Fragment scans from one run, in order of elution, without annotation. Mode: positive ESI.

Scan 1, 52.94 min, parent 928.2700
m/e: 223.0455,250.9438,269.0659,283.2686,287.0038,353.1468,355.1686,356.1133,357.1250,371.6848,373.1963,374.0055,430.0559,431.1469,433.0241,447.3365,512.4532,520.3503,522.2964,554.4713,586.9595,595.3060,659.5616,733.7252,744.7100,767.6494,811.5966,868.6337,893.2112,909.6602,910.5856
Relative: 3,3,2,4,4,3,4,4,7,3,8,4,9,9,24,8,2,4,3,9,8,5,4,3,6,2,4,5,100,6,10

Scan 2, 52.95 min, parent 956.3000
m/e: 268.9054,270.9182,281.1570,287.0768,341.0125,342.0068,343.0414,355.1186,356.1190,357.1338,359.1821,371.0784,373.1553,374.0558,375.2705,429.1212,430.1945,431.1582,432.0405,433.2197,447.0866,448.3027,465.3918,505.2262,507.1753,520.7748,613.6497,631.6215,652.9640,654.8607,689.4900,892.5194,893.3057,914.6720,938.4679,939.0914
Relative: 6,5,7,7,20,13,10,15,19,65,8,8,22,13,11,58,42,100,32,19,24,11,12,21,9,20,7,5,16,9,8,28,47,7,10,13

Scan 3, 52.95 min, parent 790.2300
m/e: 184.0513,371.1893,503.1832,550.4465,604.6763,605.6179,648.6545,649.6058,741.1466,746.5460,747.5664
Relative: 22,2,2,3,2,27,9,100,3,9,2

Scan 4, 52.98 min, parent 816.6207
m/e: 184.0607,630.7572,631.6049,675.5626,676.4474,758.6241,798.5916
Relative: 5,2,30,100,3,52,5

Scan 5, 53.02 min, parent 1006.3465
m/e: 265.1149,280.9978,340.9030,355.1660,407.0747,425.1441,429.9068,456.5205,468.2623,608.6595,611.0944,613.2347,661.7600,683.8779,708.4603,722.2268,762.7168,766.3909,790.6272,799.7582,822.9628,823.6127,830.7748,834.0314,846.0261,912.9370,931.7358,934.3779,935.7200,946.5618,947.7323,948.4990,976.2155,988.0576,988.6769,989.5793
Relative: 17,24,25,20,17,15,27,24,27,35,23,16,14,19,14,16,13,16,15,13,28,12,25,43,18,17,14,29,21,47,67,42,13,100,25,90

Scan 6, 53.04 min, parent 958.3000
m/e: 241.1536,267.1324,269.0759,281.0861,282.0675,342.0441,343.2264,344.1890,355.0850,356.0617,357.0865,358.2263,360.1508,371.0999,375.2323,431.0632,432.1401,433.2055,434.1333,447.2333,448.3043,449.2726,521.2868,580.1574,596.5275,599.0114,719.5884,721.6345,729.6897,780.6995,806.5980,894.6201,895.3438,913.2633,921.6630,940.8929
Relative: 8,18,14,10,16,9,19,16,27,10,40,20,18,25,15,76,53,42,12,18,11,16,10,15,8,9,9,8,13,9,18,33,100,12,8,15

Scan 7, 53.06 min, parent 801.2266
m/e: 183.9609,184.8391,478.3229,479.4477,502.3197,504.2683,505.3127,520.3853,580.0280,615.7829,616.5613,617.6217,618.6055,629.6075,630.4530,659.5957,660.6056,677.5142,740.8014,741.5272,742.5359,743.6039,757.5720,758.5156,782.5822,783.5952,784.4620
Relative: 100,5,2,2,2,4,2,3,2,3,6,4,4,7,4,28,19,2,4,26,29,11,8,7,65,48,5

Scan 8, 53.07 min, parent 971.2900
m/e: 282.1524,326.1687,343.0743,345.0990,349.1230,355.1086,371.2940,389.2589,431.2158,448.3389,462.2841,487.4626,522.5223,585.8473,586.5042,611.4265,652.7988,667.4485,670.5497,699.4886,731.5570,732.5768,742.9590,743.8516,748.2682,755.6813,758.6765,788.8655,872.1564,907.9374,911.7317,912.8193,952.9341,953.7571,955.1614,956.0471
Relative: 8,9,13,20,11,23,14,17,10,11,9,7,12,24,15,22,20,10,15,8,12,27,15,18,41,18,17,10,12,19,33,30,49,32,100,35

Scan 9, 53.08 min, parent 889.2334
m/e: 257.1302,341.1928,353.1675,355.0374,429.0895,462.4933,479.4832,504.2893,607.3956,623.3121,629.5724,633.6622,648.2720,681.5917,703.5924,704.5814,733.5826,734.6273,787.5697,790.8789,794.6429,801.5568,804.6078,806.6952,807.6732,815.5271,827.2126,828.0132,829.5734,830.5724,844.6151,856.9014,857.6964,870.6931,871.6256,872.8003
Relative: 6,13,7,12,13,7,7,7,7,10,17,6,7,9,21,76,8,7,6,24,9,7,14,46,100,10,8,10,29,32,7,9,10,16,63,13

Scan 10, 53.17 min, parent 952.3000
m/e: 221.0686,267.0394,267.8156,281.1195,285.0746,297.1597,341.0469,355.0772,356.0532,371.1651,415.0179,429.0998,445.2145,503.2228,519.0154,551.4490,651.3549,888.1316,889.2686
Relative: 2,12,2,13,3,3,13,48,4,28,4,100,26,9,6,5,3,3,34

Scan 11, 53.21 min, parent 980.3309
m/e: 265.0367,281.1313,304.2592,341.0658,355.0114,415.2785,429.1680,432.2668,458.4934,478.4709,491.5257,502.3654,503.1872,514.5247,553.3575,558.6051,577.5336,611.8552,637.3754,682.6708,690.5434,712.3524,743.2349,753.5886,767.3018,799.9457,806.7792,838.3676,867.7073,892.7164,921.6533,936.7996,937.6025,950.2272,962.8760,964.1383
Relative: 21,68,27,71,61,36,54,24,22,33,25,20,88,24,26,25,40,25,19,47,23,23,25,18,31,27,22,39,19,31,42,25,60,24,100,25

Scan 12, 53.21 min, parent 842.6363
m/e: 104.1069,124.9997,146.9819,184.0732,207.0527,305.9807,657.5760,659.5020
Relative: 3,3,5,100,18,14,4,16

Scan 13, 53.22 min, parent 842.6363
m/e: 184.0287,305.9870,655.6302,656.6754,657.6490,659.5801,701.6685,782.6948,783.5961,784.5509,824.6044
Relative: 7,4,10,17,100,3,33,3,30,5,10

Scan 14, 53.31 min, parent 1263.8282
m/e: 380.4424,466.5388,506.5149,518.6828,613.8062,631.9399,632.7075,641.4398,655.0251,692.0134,784.6152,792.5889,794.1837,794.8369,798.6244,804.9464,811.8085,954.9491,956.0199,956.9487,957.9574,970.9110,972.0435,972.8496,973.5293,983.8654,1069.8212,1140.5842,1148.1191,1150.9381,1203.9368,1204.6611,1221.7589,1228.1089,1231.9740,1246.0320
Relative: 9,6,13,9,23,13,5,6,8,6,19,10,5,11,36,10,9,12,14,100,6,22,22,33,10,14,10,8,5,11,15,12,12,6,7,15

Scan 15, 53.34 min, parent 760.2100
m/e: 184.0466,184.9582,186.0258,355.0503,371.0815,429.0582
Relative: 100,21,3,12,15,2

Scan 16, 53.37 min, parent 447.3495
m/e: 99.1382,141.0769,148.9880,289.0777,289.7200,307.1636,431.0386
Relative: 17,72,7,100,2,35,3

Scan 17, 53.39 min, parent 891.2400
m/e: 245.1942,549.3051,562.3900,564.4363,620.6932,635.0130,635.6667,638.2070,655.7529,660.6212,684.1538,687.9019,699.7731,705.6748,706.7177,707.6068,708.4557,721.4518,726.2373,732.8877,776.0975,777.0934,790.5677,803.7280,805.9012,806.6559,807.6427,816.7554,817.6187,818.5988,827.8790,830.7908,831.6576,832.6647,872.8542,873.6597
Relative: 5,5,5,6,5,8,12,5,7,5,6,6,5,23,100,9,8,7,5,7,7,5,8,10,5,33,9,7,6,5,17,18,40,42,26,72

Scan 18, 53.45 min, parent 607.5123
m/e: 135.0376,197.1324,199.0855,211.1358,225.0939,239.1384,261.2147,265.1444,267.2634,277.2012,279.2222,291.2046,293.2772,309.1947,311.2264,495.3018,551.3201,589.4935,590.5012
Relative: 3,2,2,2,3,2,4,3,3,5,100,3,2,4,2,7,69,15,6

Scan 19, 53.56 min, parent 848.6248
m/e: 183.9845,185.1081,186.1012,299.9975,476.4038,478.4045,488.3887,532.3098,549.3430,551.1836,552.3820,564.1392,566.3231,575.6212,605.6196,609.6545,639.2609,662.6276,663.7594,665.6366,707.6143,725.6521,730.6267,744.5186,747.7313,767.6951,780.6743,785.8185,788.5510,789.6346,790.6500,803.7823,805.3715,812.7617,830.6461,831.7894
Relative: 69,12,8,6,17,18,9,7,11,7,13,24,40,9,8,18,11,14,38,15,8,14,7,6,6,14,7,18,37,58,27,23,7,7,100,34

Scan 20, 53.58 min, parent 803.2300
m/e: 184.0534,382.1901,383.1956,384.2908,478.3830,561.3926,562.5017,563.2523,564.2013,565.1075,566.2251,604.7266,608.1349,618.5077,620.4949,634.5892,638.2499,661.0544,661.7139,662.5626,677.6738,678.6403,679.6001,680.5415,715.7443,742.5883,743.5836,744.5714,745.6422,758.6455,759.6075,760.5751,784.1365,784.8246,785.7518,786.8201
Relative: 97,29,38,13,18,14,11,20,28,7,8,9,11,24,25,14,20,13,44,22,49,7,33,20,16,16,41,100,37,22,38,17,9,77,52,14

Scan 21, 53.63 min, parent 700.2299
m/e: 108.0502,118.0507,149.0444,184.0730,195.8627,281.0503,285.0098,299.0623,308.8879,355.0705,359.0305,415.6949,445.1144,455.2734,464.7057,545.6160
Relative: 5,9,7,100,5,7,9,12,5,29,7,6,6,4,4,5

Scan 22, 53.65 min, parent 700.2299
m/e: 183.9828,206.9751,222.9788,266.9157,280.9813,297.0493,340.9372,355.0241,355.8682,371.0595,371.9125,429.1377,445.0600,503.1251,519.1201,593.2791,681.6697,682.5378
Relative: 2,6,17,4,7,6,4,43,2,99,2,20,100,3,20,3,3,8

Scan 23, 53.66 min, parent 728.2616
m/e: 183.9834,279.3407,355.0431,371.1476,445.1255,487.2555,488.2489,545.4868,546.5981,547.5647,548.5827,565.5452,607.5396,608.5132,629.5233,630.5353,668.6063,669.4912,670.1136,709.6611,710.6886
Relative: 4,2,3,5,5,34,13,7,3,11,3,3,8,6,100,64,13,61,3,2,2

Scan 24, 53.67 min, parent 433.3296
m/e: 98.9842,149.0232,208.9528,210.9499,212.9462,363.0215
Relative: 100,28,13,18,2,2

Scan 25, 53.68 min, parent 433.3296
m/e: 85.0910,127.0842,141.0957,148.9984,167.0593,209.0369,210.9843,273.8507,275.0827,288.3502,289.1851,293.1827,307.1653,318.9335,320.9323,321.9218,322.9308,343.1369,344.1431,345.0554,370.4028,373.3303,388.3015,414.2805,415.3425,416.3086
Relative: 32,59,74,18,3,7,8,4,100,9,93,25,29,9,61,5,39,2,3,8,4,2,4,3,17,6

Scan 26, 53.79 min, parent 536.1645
m/e: 147.0659,149.0451,167.0556,221.0847,223.0638,225.0432,239.0952,281.0516,299.0622,326.9662,341.0184,344.9768,355.0705,359.0292,415.0374
Relative: 5,59,13,13,11,5,6,78,100,8,11,27,3,16,41

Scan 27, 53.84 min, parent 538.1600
m/e: 147.0655,149.0449,150.0437,151.0417,167.0554,169.0520,221.0843,222.0847,223.0653,224.0639,225.0584,227.0394,239.0949,241.0911,281.0513,282.0516,283.0486,299.0619,300.0625,301.0591,326.9645,328.9634,341.0178,342.0181,343.0159,344.9760,345.9760,346.9744,357.0677,359.0289,360.0299,361.0265,415.0359,416.0374,417.0352,505.1057
Relative: 7,95,12,25,20,4,16,4,12,4,7,3,7,6,68,31,79,87,41,100,3,10,5,5,16,12,9,30,3,8,5,22,13,13,83,4

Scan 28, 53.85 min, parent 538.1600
m/e: 281.0415,282.0525,283.0534,505.1367,521.1130,521.8621
Relative: 10,5,12,37,100,4

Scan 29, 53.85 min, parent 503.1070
m/e: 147.0656,149.0449,167.0554,221.0844,225.0428,239.0946,264.2687,281.0513,299.0619,326.9657,341.0179,344.9763,359.0286,415.0369
Relative: 6,100,25,18,2,8,6,59,74,11,12,45,20,38

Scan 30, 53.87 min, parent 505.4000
m/e: 100.0297,101.0670,103.8665,147.0655,149.0448,150.0437,151.0415,160.0274,167.0551,169.0521,184.0733,184.9288,221.0848,222.0843,223.0807,239.0962,241.0926,252.7719,281.0513,282.0525,283.0480,299.0621,300.0624,301.0588,328.9639,343.0143,344.9753,345.9762,346.9740,360.0253,361.0260,379.1185,416.0372,417.0348,474.7132
Relative: 3,3,3,7,100,14,29,3,20,7,4,3,11,3,7,5,4,3,24,12,31,34,18,45,6,8,17,5,40,5,14,3,4,25,4

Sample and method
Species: Mus musculus
Acquired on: LTQ Orbitrap Velos
This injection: method: lipidomics LC-MS/MS positive mode, LTQ Orbitrap Velos; material: lung; time: 7 days
Title: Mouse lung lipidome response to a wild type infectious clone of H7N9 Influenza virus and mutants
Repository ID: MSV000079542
